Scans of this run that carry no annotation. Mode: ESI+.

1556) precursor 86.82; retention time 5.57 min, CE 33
strong (>30%): 86.94
weak (<5%): 86.01

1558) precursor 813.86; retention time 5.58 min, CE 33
strong (>30%): 752.85 753.75
medium (5-30%): 752.02 754.80 795.89
weak (<5%): 607.94 628.00 628.86 629.80 630.79 736.75 751.07 794.90

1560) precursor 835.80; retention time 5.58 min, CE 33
strong (>30%): 776.66 777.73
medium (5-30%): 652.76
weak (<5%): 653.80

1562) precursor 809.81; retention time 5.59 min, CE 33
strong (>30%): 750.67 751.77
medium (5-30%): 626.79
weak (<5%): 627.82

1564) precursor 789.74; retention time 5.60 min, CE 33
strong (>30%): 769.73 770.76
medium (5-30%): 519.53 710.70 711.74 771.76
weak (<5%): 509.48 512.81 521.03 531.61 643.95 646.22 652.66 688.52 691.76 720.90 728.59 740.46 743.61 756.77

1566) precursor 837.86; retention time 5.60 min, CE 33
strong (>30%): 776.70 777.75
medium (5-30%): 652.80 778.77
weak (<5%): 653.87 654.90

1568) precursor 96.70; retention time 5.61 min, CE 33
strong (>30%): 95.81
medium (5-30%): 96.94

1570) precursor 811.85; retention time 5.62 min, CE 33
strong (>30%): 750.65 751.69
medium (5-30%): 627.79 752.71
weak (<5%): 626.75 628.81 753.73

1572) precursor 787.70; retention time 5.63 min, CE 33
strong (>30%): 769.85
medium (5-30%): 509.26 680.27 710.74 770.80
weak (<5%): 291.01 490.46 508.60 520.39 533.31 586.72 588.06 590.55 602.82 605.11 625.95 704.15 711.65 735.22 740.56 744.57 752.90

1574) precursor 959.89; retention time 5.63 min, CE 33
strong (>30%): 681.57
medium (5-30%): 519.44 682.57 797.71
weak (<5%): 405.43 520.51 798.84

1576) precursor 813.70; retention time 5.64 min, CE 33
strong (>30%): 752.78 795.83
medium (5-30%): 751.69 753.79 794.73
weak (<5%): 276.15 281.22 318.49 343.29 376.30 469.46 497.73 519.73 536.63 615.87 628.62 630.80 736.60 754.74 759.55 770.55 793.42

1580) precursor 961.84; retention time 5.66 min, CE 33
strong (>30%): 681.57 682.59
medium (5-30%): 519.46 683.62 797.75
weak (<5%): 405.36 520.50 684.67 798.76

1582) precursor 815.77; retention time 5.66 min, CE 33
strong (>30%): 795.74 796.83
medium (5-30%): 736.91 797.78
weak (<5%): 519.47 520.52 535.20 630.72 652.84 653.93 679.09 737.70

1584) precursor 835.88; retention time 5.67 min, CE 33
strong (>30%): 776.72 777.76
medium (5-30%): 652.80 653.79

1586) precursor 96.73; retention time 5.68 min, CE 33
strong (>30%): 95.87
medium (5-30%): 96.94

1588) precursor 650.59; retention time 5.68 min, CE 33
strong (>30%): 632.68
weak (<5%): 614.69 630.95

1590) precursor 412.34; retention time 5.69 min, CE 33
strong (>30%): 301.09 338.96
medium (5-30%): 177.87 241.17 257.13 338.21 339.95 343.30 345.53 355.37 367.39 369.30 379.22 383.25 393.15 394.45 395.63 404.61
weak (<5%): 283.30 351.49 381.47 398.62

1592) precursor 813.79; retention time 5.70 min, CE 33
strong (>30%): 795.81
medium (5-30%): 736.78 752.82 794.78
weak (<5%): 538.80 541.70 628.88 629.76 631.06 751.92 753.69 754.75

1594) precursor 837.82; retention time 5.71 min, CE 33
strong (>30%): 776.74 777.77
medium (5-30%): 652.84 778.77
weak (<5%): 653.89 654.90

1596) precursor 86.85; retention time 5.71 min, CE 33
strong (>30%): 86.87

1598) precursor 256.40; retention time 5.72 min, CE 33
strong (>30%): 87.88 102.01 115.95
medium (5-30%): 82.99 95.01 96.90 99.95 130.02 134.97 144.06 148.98 158.11 172.04 186.32 200.20 214.29 237.19
weak (<5%): 89.04 103.04 106.86 121.04 124.95

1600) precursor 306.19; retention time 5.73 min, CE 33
strong (>30%): 271.42 289.20
medium (5-30%): 179.17 205.15 215.27 231.34 233.19
weak (<5%): 111.04 119.05 123.02 133.09 147.21 159.20 177.15 191.22 219.16 221.28 229.14 259.11 260.96 262.97 287.38

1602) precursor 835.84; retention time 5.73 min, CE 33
strong (>30%): 776.75 777.75
medium (5-30%): 652.77 653.77

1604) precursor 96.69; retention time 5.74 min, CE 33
strong (>30%): 95.92
medium (5-30%): 96.89

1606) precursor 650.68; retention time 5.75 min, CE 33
strong (>30%): 632.75
medium (5-30%): 632.07
weak (<5%): 614.58 631.18

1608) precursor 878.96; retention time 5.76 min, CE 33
strong (>30%): 577.62 578.73 579.68 603.50 810.18 857.75 859.03 860.01 860.99
medium (5-30%): 491.91 508.37 509.56 523.80 539.68 595.82 598.64 604.69 605.73 614.91 818.07 818.88 820.43

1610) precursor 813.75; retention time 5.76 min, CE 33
strong (>30%): 794.91 795.77
medium (5-30%): 632.94 736.63 752.68 755.19
weak (<5%): 264.51 521.98 531.66 536.36 626.56 630.82 633.76 643.29 650.75 675.98 721.22 738.46 754.47 777.23 789.77 796.44

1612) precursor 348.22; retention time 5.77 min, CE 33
strong (>30%): 331.14
weak (<5%): 179.25 293.28 313.38

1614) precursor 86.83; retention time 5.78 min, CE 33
strong (>30%): 86.93

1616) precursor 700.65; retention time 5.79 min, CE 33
strong (>30%): 333.28 429.44 683.40
medium (5-30%): 357.33 430.48 681.42 682.75
weak (<5%): 269.13 331.16 358.41 369.43 370.39 374.99 413.34 631.31 636.48 646.61 664.92 668.74

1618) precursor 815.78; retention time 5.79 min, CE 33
strong (>30%): 795.79 796.82
medium (5-30%): 519.44 736.62 737.62 797.86
weak (<5%): 447.52 463.25 481.61 533.35 535.59 605.72 614.08 631.88 664.14 677.97 692.74 744.28 745.66 754.93 756.72 782.54

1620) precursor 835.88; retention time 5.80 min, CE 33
strong (>30%): 776.67 777.74
medium (5-30%): 652.78
weak (<5%): 653.82

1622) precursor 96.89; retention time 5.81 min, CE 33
strong (>30%): 95.86
medium (5-30%): 97.03

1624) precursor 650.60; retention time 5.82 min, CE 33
strong (>30%): 632.67
medium (5-30%): 630.82 631.85
weak (<5%): 614.69

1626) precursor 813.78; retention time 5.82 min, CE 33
strong (>30%): 519.54 752.73 753.90 794.74 795.70
medium (5-30%): 520.56 535.55 536.57 632.82 736.74 754.95
weak (<5%): 264.33 479.52 534.39 538.65 606.78 628.63 650.51 651.46 759.76 777.15 796.80

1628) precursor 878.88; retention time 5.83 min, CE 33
strong (>30%): 508.65 577.60 603.75 860.99
medium (5-30%): 509.64 539.57 578.72 592.75 595.75 596.72 597.72 598.72 602.79 604.98 605.81 809.64 817.66 819.09 819.88 843.49 859.09 859.89

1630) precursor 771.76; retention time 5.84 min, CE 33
strong (>30%): 493.42 519.50
medium (5-30%): 494.40 520.49
weak (<5%): 491.45 521.62

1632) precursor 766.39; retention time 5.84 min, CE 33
strong (>30%): 587.62
medium (5-30%): 335.37 569.58
weak (<5%): 309.27 311.47 337.31 463.37 477.45 489.57 495.60 513.46 731.54 749.71

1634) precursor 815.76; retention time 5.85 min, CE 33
strong (>30%): 519.55 535.46
medium (5-30%): 520.49 536.44 795.38 796.00 796.90 797.90
weak (<5%): 373.37 425.46 521.52 522.68 537.35 546.44 703.68 704.76 737.95 738.68 743.84 754.29 754.99

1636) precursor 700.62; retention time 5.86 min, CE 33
strong (>30%): 429.45 683.54
medium (5-30%): 333.42 357.27 430.53 681.54 682.86
weak (<5%): 269.09 295.57 331.34 358.32 369.43 375.35 443.26 497.61 631.47 663.56 664.58

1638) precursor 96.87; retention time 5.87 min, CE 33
strong (>30%): 95.95
medium (5-30%): 96.98

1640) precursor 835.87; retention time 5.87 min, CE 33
strong (>30%): 776.70 777.73
medium (5-30%): 652.74 653.81

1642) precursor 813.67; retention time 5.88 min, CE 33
strong (>30%): 519.54 535.56 752.74 795.87
medium (5-30%): 520.50 533.42 534.31 536.49 736.65 743.77 753.88 794.73
weak (<5%): 315.50 372.22 465.51 475.32 518.29 591.62 628.78 633.36 650.25 754.84

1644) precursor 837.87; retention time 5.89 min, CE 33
strong (>30%): 776.81 777.84 778.82
medium (5-30%): 652.88 653.99 654.95 779.80
weak (<5%): 655.99

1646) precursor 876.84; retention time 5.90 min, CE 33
strong (>30%): 508.53 575.70 577.73 601.65 602.65 603.68 817.67 840.93
medium (5-30%): 535.38 576.73 590.59 595.52 596.38 815.76 816.72 818.59 839.80 842.05 844.06 857.61 858.46 859.66

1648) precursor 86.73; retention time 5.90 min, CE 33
strong (>30%): 86.90
medium (5-30%): 85.99

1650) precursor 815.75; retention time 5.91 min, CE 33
strong (>30%): 795.82 796.90 797.85
medium (5-30%): 738.73 754.30 754.97
weak (<5%): 263.91 489.47 520.60 533.77 535.86 537.49 546.46 613.53 661.93 736.80 737.61 761.77 776.73 779.40 793.55 800.06

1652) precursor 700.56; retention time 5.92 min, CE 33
strong (>30%): 429.37 683.55
medium (5-30%): 333.42 357.35 358.50 430.43 513.51 527.59 681.51 682.73
weak (<5%): 269.51 294.92 330.99 375.22 385.43 411.49 469.56 523.47 571.61 631.31 664.64 669.52

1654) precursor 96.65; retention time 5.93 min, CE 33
strong (>30%): 95.96
medium (5-30%): 97.01

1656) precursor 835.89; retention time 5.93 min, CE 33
strong (>30%): 776.81 777.86
medium (5-30%): 652.89 653.96

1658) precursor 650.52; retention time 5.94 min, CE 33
strong (>30%): 632.17 632.85
weak (<5%): 395.43 477.41 505.48 614.82 630.71

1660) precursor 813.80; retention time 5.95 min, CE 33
strong (>30%): 520.63 533.49 534.52 752.78 795.73
medium (5-30%): 519.51 650.73 736.54 753.87 754.79
weak (<5%): 313.32 316.49 358.07 359.35 521.43 535.43 612.60 630.08 701.01 709.68 777.15 796.50

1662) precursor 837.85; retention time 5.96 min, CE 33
strong (>30%): 776.77 777.95 778.80 779.76
medium (5-30%): 652.81 654.81
weak (<5%): 653.93 655.86

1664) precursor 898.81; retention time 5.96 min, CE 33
strong (>30%): 839.66 840.73
medium (5-30%): 715.77
weak (<5%): 693.73 716.86 837.76

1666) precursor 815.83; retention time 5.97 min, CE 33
strong (>30%): 795.80 796.87 797.80
medium (5-30%): 537.56 738.13 739.04 754.84 779.53
weak (<5%): 261.32 413.71 516.24 519.48 520.65 545.70 614.98 630.83 730.93 736.91 747.43 754.20 755.82 786.88

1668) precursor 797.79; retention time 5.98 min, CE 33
strong (>30%): 519.51
medium (5-30%): 520.55

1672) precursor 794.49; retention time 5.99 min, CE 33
strong (>30%): 613.69 614.68
medium (5-30%): 335.40 595.66 596.70 757.59 758.66
weak (<5%): 333.51 334.57 336.41 337.44 338.48 489.59 503.68 504.69 517.75 521.59 522.57 539.68 540.65 543.61 775.45

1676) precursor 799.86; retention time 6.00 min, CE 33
strong (>30%): 519.49 520.45
medium (5-30%): 521.45
weak (<5%): 522.46 780.75

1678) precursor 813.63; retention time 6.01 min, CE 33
strong (>30%): 795.11 795.73
medium (5-30%): 519.74 533.08 534.69 535.61 630.90 736.50 753.69 777.88
weak (<5%): 332.38 461.33 493.33 518.38 521.72 543.76 606.72 612.58 667.54 776.34 778.53 796.83

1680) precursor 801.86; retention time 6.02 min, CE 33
strong (>30%): 520.41 521.41 522.53 783.72
medium (5-30%): 519.59 523.55 782.58
weak (<5%): 490.56 524.66 603.61 696.74 715.56 724.64 747.87 755.30

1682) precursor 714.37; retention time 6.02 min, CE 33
strong (>30%): 696.62
medium (5-30%): 534.56
weak (<5%): 509.66 516.64 552.31 679.46

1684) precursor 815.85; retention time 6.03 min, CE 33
strong (>30%): 796.91 797.81
medium (5-30%): 535.70 738.67 795.87
weak (<5%): 302.25 363.09 385.39 520.38 521.72 522.71 523.68 532.98 536.72 631.77 632.58 673.51 733.80 751.68 754.79 779.24 780.12

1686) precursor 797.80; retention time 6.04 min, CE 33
strong (>30%): 519.49
medium (5-30%): 520.46

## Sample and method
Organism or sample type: Nicotiana tabacum
Run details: material: leaf; method: LC-MS positive ion mode, Thermo LTQ; strain: White Burley
Project: M-CMV infected Nicotiana tabacum
Accession: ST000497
